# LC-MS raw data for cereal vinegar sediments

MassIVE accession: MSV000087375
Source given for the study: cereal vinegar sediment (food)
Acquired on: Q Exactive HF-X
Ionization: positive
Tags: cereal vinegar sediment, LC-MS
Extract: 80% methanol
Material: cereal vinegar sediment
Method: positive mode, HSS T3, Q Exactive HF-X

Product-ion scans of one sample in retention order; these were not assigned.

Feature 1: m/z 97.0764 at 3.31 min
LOW: 71.0137,70.0660,69.0343,53.0031
HIGH: 97.0767

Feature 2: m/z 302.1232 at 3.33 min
MID: 285.1097,284.1508,284.1149,284.0761,266.1033,256.0838,254.1236,227.0668,156.0775,152.0708,140.0349,124.0398,85.0293,81.0341,73.0292,72.0816
HIGH: 256.1302,170.0815,140.0710,128.0711,122.0606,70.0659

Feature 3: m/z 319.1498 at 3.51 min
LOW: 265.1187,241.1181,128.0709
MID: 302.1244,283.1305,273.1356,216.1242,204.0983,187.1070,176.0923,175.1075,154.0506,150.0918,132.1023,116.0709,86.0972,70.0660
HIGH: 319.1541,301.1418,253.1189,144.1025,72.0816

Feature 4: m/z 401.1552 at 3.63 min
LOW: 383.1488,311.1208,275.1404,272.1219,270.9807,270.0970,269.0065,239.1022,234.9763,229.0473,211.0375,193.0023,182.0801,174.9918,173.0221,165.0552,156.9807,110.0715,98.9848,97.0288
HIGH: 401.1557,155.0108

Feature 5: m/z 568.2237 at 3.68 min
LOW: 550.1893,435.1641,360.1317,332.1382,195.0888,182.0818
MID: 350.1470,328.1263
HIGH: 378.1418,110.0720

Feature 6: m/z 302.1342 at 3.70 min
LOW: 267.0993,152.0707
MID: 285.1081,284.1550,284.1148,256.1278,225.0877,221.0921,197.1288,142.1233,140.0349,128.0712,122.0605,116.0712,97.0292,84.0816,81.0344
HIGH: 302.1304,170.0817,169.1341,140.0710,70.0659

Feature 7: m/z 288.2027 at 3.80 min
LOW: 288.2043,242.1157,223.1083,205.0980,191.0820,189.1028,181.0976,175.1191,163.0872,70.0659
MID: 253.1187,235.1085,217.0978,211.1083,193.0976,175.0872
HIGH: 271.1296

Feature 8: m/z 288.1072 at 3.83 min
LOW: 270.1053,256.1299,252.0861,242.1155,241.1194,223.1084,205.0978,191.0820,189.1027,181.0977,175.1194,163.0871,144.0660,126.0553,70.0659
MID: 253.1185,235.1085,217.0978,211.1082,193.0977,175.0871
HIGH: 271.1295

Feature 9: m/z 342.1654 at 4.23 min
LOW: 306.1170,279.0986,269.1141,232.1189,219.0667,210.0902,165.0547,162.0916,152.0571,128.0710,83.0496
MID: 325.1036,297.1090,245.1144,237.0762,213.0874,168.0658,123.0442,84.0451
HIGH: 324.1573,111.0447,70.0659

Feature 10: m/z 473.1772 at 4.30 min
LOW: 455.1688,399.3035,383.1418,366.4015,311.1237,116.9389,89.0901,85.0289,70.0659,69.0343
HIGH: 473.1742

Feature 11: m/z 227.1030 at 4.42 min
LOW: 210.1136,209.1271,192.1006,187.0188,182.0822,181.0966,181.0699,166.0872,140.0350,98.0319,97.0293,86.0606,84.0814,84.0452,81.0336,70.0659
MID: 210.0766,209.0928,205.0274,163.0873,86.0972
HIGH: 227.1019

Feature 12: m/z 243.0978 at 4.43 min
LOW: 225.0958,180.1025,162.0921,114.0556
MID: 163.0954
HIGH: 181.1060

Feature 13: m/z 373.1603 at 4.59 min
LOW: 356.1349
MID: 355.1555,325.1420,309.1086,258.1087,241.0822,240.0991,227.1031,195.0777,187.0722,164.1073,147.0770,134.0452,130.0504,128.0712
HIGH: 373.1588,245.1140,129.0663,116.0711,102.0556,84.0451,70.0660

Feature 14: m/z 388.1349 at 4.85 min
LOW: 316.1666,226.1556,226.1080,145.0499,85.0291
MID: 370.1989,352.1873,334.1768,256.0933,209.1290,179.1184
HIGH: 304.1665,207.1133

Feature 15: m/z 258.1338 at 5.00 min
LOW: 240.1264,194.1181,184.0611,182.1182,156.0655,142.0504,138.0554,126.0555,112.0399,111.0446,84.0451,81.0342,72.0817,70.0659
MID: 210.1131,168.1024,164.1075,97.0291,86.0972
HIGH: 258.1332,212.1287,143.0582

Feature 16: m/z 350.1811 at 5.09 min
MID: 332.1188,267.1336,254.1389,224.1287,221.0924,186.0767,168.0657,158.1181,153.0552,144.1027,111.0447,110.0717,97.0292,88.0401,86.0972,84.0813,81.0342,72.0816,70.0659
HIGH: 350.1768,332.1708,314.1605

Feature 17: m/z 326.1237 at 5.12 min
LOW: 309.1441,309.1124,294.1198,263.1037,248.1138,156.0770,136.0763,128.0710,97.0291,96.0450,86.0971,85.0291,84.0816,84.0451,81.0344,72.0815
MID: 308.1107,280.1188,194.0671,110.0718,70.0659
HIGH: 326.1281

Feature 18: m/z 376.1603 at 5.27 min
LOW: 245.0772,196.0956,148.0609,111.0448,102.0558,84.0816,84.0451
MID: 358.1509,340.1386,263.0846,233.1137,226.0716,201.1240,144.1025,130.0504,116.0712,110.0719,97.0292,72.0816,70.0660
HIGH: 214.1079,86.0972

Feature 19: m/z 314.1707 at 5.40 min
LOW: 296.1135,199.1082,171.1133,126.0553,116.0712,110.0719,96.0453
MID: 297.1463,296.1609,230.1296,212.1288,202.0714,154.0503,152.1185,152.0573,135.0921,86.0972,81.0342,70.0659
HIGH: 278.1509,267.1346,164.1073

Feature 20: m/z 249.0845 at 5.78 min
LOW: 232.1554,232.0981,231.1139,203.1186,188.1077,55.0551
MID: 183.1135,150.0588
HIGH: 249.0864,72.0816

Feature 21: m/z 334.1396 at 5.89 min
LOW: 316.1240,288.1362,231.1323,219.0769,218.0941,205.0980,195.1129,181.0741,180.0660,174.1035,126.0919,118.0504,114.0915,110.0718,86.0972,84.0816,84.0452,81.0343,72.0815,70.0660
MID: 191.0822
HIGH: 334.1386

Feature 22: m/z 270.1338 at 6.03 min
LOW: 270.1361,183.1499,126.0555
MID: 253.1665
HIGH: 211.1447

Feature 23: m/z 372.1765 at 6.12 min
MID: 354.1621,301.1190,255.1348,237.1243,230.1391,229.1555,211.1083,209.1291,175.1199,130.0867,122.0607,116.0713,110.0719,96.0452,84.0816,81.0343,72.0816
HIGH: 355.1886,269.1290,154.0866,86.0973,70.0660

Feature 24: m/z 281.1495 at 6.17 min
LOW: 264.1221,263.1382,263.1017,235.1432,235.1113,223.1081,195.1117,194.0815,182.0810,162.0415,158.0815,136.0613,120.0814,113.0605,110.0720,86.0972,84.0816,81.0342
MID: 122.0607,72.0816,70.0659
HIGH: 281.1490

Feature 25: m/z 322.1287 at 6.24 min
LOW: 286.1081,276.1245,276.0895,274.1081,246.1534,216.0665,212.0746,206.0817,178.0866,168.0660,163.0797,162.0761,150.0584,136.0624,133.0323,116.0712,110.0717,86.0972,81.0342,70.0659
MID: 304.1188
HIGH: 322.1278

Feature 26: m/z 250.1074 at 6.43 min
LOW: 233.0449,232.0971,232.0607,222.0760,204.1025,204.0654,175.0999,174.1156,86.0972,70.0660
MID: 203.1185
HIGH: 250.1067,233.1292

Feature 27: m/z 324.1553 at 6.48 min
LOW: 253.1165,249.1240,213.1241,184.0972,177.1030,162.0914,97.0654,86.0971,84.0452
MID: 306.1427,234.1132,227.1397,221.1293,209.0927,181.0975,154.0868,133.0612,126.0918,116.0712,111.0448
HIGH: 96.0451,70.0660

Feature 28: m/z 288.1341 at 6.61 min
LOW: 242.0793,203.0826,193.0302,187.0873,175.1077,175.0187,145.1057,144.1024,130.0502,129.1026,116.0709,114.0920,110.0717,84.0815,84.0453
MID: 228.1145,86.0972,81.0343,72.0816,70.0659
HIGH: 270.1245,185.0715

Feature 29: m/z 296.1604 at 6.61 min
LOW: 279.1309,278.1009,209.0942,197.1290,195.1137,175.1236,169.1346,167.0906,166.0620,142.0503,132.0815,84.0451,72.0816
MID: 250.1079,152.0574,110.0720,96.0452,86.0971,70.0660
HIGH: 296.1565,278.1512,185.1291

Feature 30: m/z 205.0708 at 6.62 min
LOW: 187.0606,181.9934,164.1074,145.0500,121.0652,103.0397,99.0447,73.0292,71.0500,61.0292,57.0344
MID: 127.0395,109.0290,97.0291,81.0343
HIGH: 205.0701,85.0292,69.0343

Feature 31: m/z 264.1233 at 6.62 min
LOW: 228.1030,219.0843,218.1156,198.1327,149.0602,86.0972,70.0660
MID: 246.1130
HIGH: 264.1222,218.0820

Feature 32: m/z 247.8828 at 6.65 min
LOW: 230.0820
MID: 202.0867
HIGH: 220.0973

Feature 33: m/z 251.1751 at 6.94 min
LOW: 234.0484,233.1294,233.0913,209.0928,205.0501,193.0866
MID: 188.0451
HIGH: 251.1760,233.0453

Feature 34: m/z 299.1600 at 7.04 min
MID: 281.1514,253.1190,225.1240,217.0612,197.1288,193.0980,188.0925,171.0444,168.0661,156.1388,151.0872,149.1077,138.0917,136.0761,121.0288,86.0972,84.0452,72.0816
HIGH: 209.0928,181.0977,167.1184,70.0659

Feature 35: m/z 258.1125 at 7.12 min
LOW: 241.1047,216.1038,212.1286,212.1076,198.0921,143.0580,126.0553,99.1005,98.0971,86.0972,84.0452,81.0342,72.0817,70.0660
MID: 133.0322
HIGH: 258.1109,240.1029

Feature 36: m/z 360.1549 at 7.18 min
LOW: 343.1310,342.1351,298.1443,247.1077,227.1193,217.1340,203.0668,196.0766,184.0764,170.0969,168.0815,158.1177,130.0504,120.0814,72.0816
MID: 213.1240,185.1077,185.0564,86.0972,70.0659
HIGH: 245.1292,158.0969

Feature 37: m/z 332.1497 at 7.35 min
LOW: 314.1041,236.0711,233.1499,201.1228,185.1651,184.0607,173.1291,166.0505,158.1182,149.0606,131.0497,96.0451,81.0342,74.0608
MID: 314.1401,174.1130,128.0712,86.0972,72.0816,70.0660
HIGH: 332.1541,182.0818

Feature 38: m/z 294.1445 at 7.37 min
LOW: 276.1372,276.0859,248.1760,248.0929,238.0873,234.0765,183.1133,86.0972,70.0659
MID: 230.0818,147.0921
HIGH: 294.1405,165.1027

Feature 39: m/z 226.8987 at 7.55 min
MID: 181.0764
HIGH: 209.0713,199.0869

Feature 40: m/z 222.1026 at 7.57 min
LOW: 222.1033,181.0765
HIGH: 199.0869

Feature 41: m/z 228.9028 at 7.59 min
LOW: 211.0773,201.0934,199.0867,182.0797
MID: 210.0743
HIGH: 200.0898

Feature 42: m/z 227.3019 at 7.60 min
LOW: 210.0747,200.0905
MID: 181.0765
HIGH: 209.0715,199.0870

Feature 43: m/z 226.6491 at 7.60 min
MID: 181.0766
HIGH: 209.0716,199.0870

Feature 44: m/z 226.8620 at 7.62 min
MID: 181.0765
HIGH: 209.0715,199.0869

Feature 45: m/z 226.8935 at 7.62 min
MID: 181.0766
HIGH: 209.0716,199.0870

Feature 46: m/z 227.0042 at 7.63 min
MID: 181.0765
HIGH: 209.0715,199.0870

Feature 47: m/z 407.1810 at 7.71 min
LOW: 361.1784,232.1192,213.1247,196.0973,180.1025,156.0768,120.0815,116.0708,110.0721,97.0290,84.0817,81.0343,72.0816
MID: 371.1635,263.1400,246.1608,214.1077,86.0971
HIGH: 407.1774,389.1731,313.1557,70.0659

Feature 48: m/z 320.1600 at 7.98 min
MID: 302.1418,302.1035,275.1397,274.1572,274.1076,260.0918,256.1441,213.1246,202.0871,195.1132,194.0815,188.0710,177.1029,120.0812,86.0972,72.0816,70.0660
HIGH: 292.1668,230.0816,222.0744,186.0921,124.0399

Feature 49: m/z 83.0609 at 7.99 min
HIGH: 83.0612,56.0504,55.0551

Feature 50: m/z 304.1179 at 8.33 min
MID: 262.1078,258.0761,230.1397,218.0819,176.0703,174.0923,163.0757,142.0502,124.0398,123.0447,86.0971,70.0661
HIGH: 286.1086,258.1376,244.0974,234.1134,216.1026,202.0872,190.0867,175.0760,150.0554,147.0806

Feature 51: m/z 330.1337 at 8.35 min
LOW: 313.1563,312.1209,284.1302,244.0978,225.1231,224.1166,216.1032,196.0762,185.1285,185.1077,184.0770,170.0970,163.0759,127.0872,81.0343
MID: 147.0446,86.0972,72.0816,70.0660
HIGH: 330.1291,206.1181,158.0970

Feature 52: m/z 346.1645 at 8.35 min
LOW: 329.1568,328.1180,300.1245,286.1087,258.1127,232.0616,214.0875,202.1077,186.1690,186.0925,153.0552,131.0496,128.0715,120.0816,107.0498,87.1004,81.0343,72.0817,70.0660
MID: 198.0767,86.0972
HIGH: 328.1557

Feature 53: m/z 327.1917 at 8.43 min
LOW: 253.1555,214.0305
MID: 317.1291,309.1201,299.1186,281.1875,281.1509,273.0972,252.1599,224.1287,195.1134,181.0977,177.1027,168.0660,145.0289,120.0813,86.0972,81.0342,72.0816,70.0660
HIGH: 177.0552,152.1073

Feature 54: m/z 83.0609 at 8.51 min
HIGH: 83.0611,56.0503,55.0551

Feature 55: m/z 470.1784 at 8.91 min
LOW: 434.1642,341.1254,326.1391,259.1085,232.0974,230.0820,203.0943,116.0708,86.0972
MID: 470.1815,452.1733,202.0870,70.0660
HIGH: 344.1501

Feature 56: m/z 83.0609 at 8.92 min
HIGH: 83.0611,56.0504,55.0551

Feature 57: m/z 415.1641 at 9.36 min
LOW: 356.1503,268.0868
MID: 263.0809,227.0598
HIGH: 245.0704

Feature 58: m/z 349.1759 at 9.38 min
LOW: 331.1670,321.1233,284.1298,252.1602,161.0969,156.1387,123.0811,70.0660
MID: 326.1380,314.1411,305.2112,296.1294,287.2021,225.1240,200.1076,188.1079,183.1136,137.0602,105.0705,81.0343
HIGH: 349.1739,289.1558

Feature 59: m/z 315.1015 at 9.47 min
MID: 298.1654,297.1612,287.1081,271.1122,269.1302,269.0917,253.0297,161.0609,121.0293,109.0294,97.0292,86.0974,70.0663
HIGH: 315.0986,297.0859,283.0967,245.0982,227.0504,219.0933,201.1111,183.1127,81.0343

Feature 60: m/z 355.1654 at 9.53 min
LOW: 338.1555,337.1172,312.1243,309.1852,292.1186,291.1515,242.1032,224.0919,220.1334,201.0547,194.1180,180.1380,168.0659,137.0600,125.0236,86.0970,70.0657
MID: 238.1446,196.0972
HIGH: 355.1624,337.1558,319.1449

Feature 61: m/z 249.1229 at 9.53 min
LOW: 176.1086,167.0346,161.0961,150.0552,111.0443,107.0497
MID: 232.0980,231.1439,231.1095,231.0662,221.1294,204.1021,203.0723,189.0915,189.0544,187.0757,159.0808,147.0553,120.0811,109.0285,81.0341
HIGH: 203.1189

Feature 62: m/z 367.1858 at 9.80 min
LOW: 352.1419,323.1400,310.1289,296.1169,257.1292,174.0918
MID: 324.1488
HIGH: 309.1245

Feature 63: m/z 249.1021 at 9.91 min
LOW: 244.0480,232.0968,231.1407,231.1101,231.0666,226.0370,208.0961,207.0905,206.0838,204.1025,203.0694,190.0861,189.0547,187.0756,145.0652,140.1072,121.0645,111.0444,109.0289,81.0340,58.0658
HIGH: 249.1025
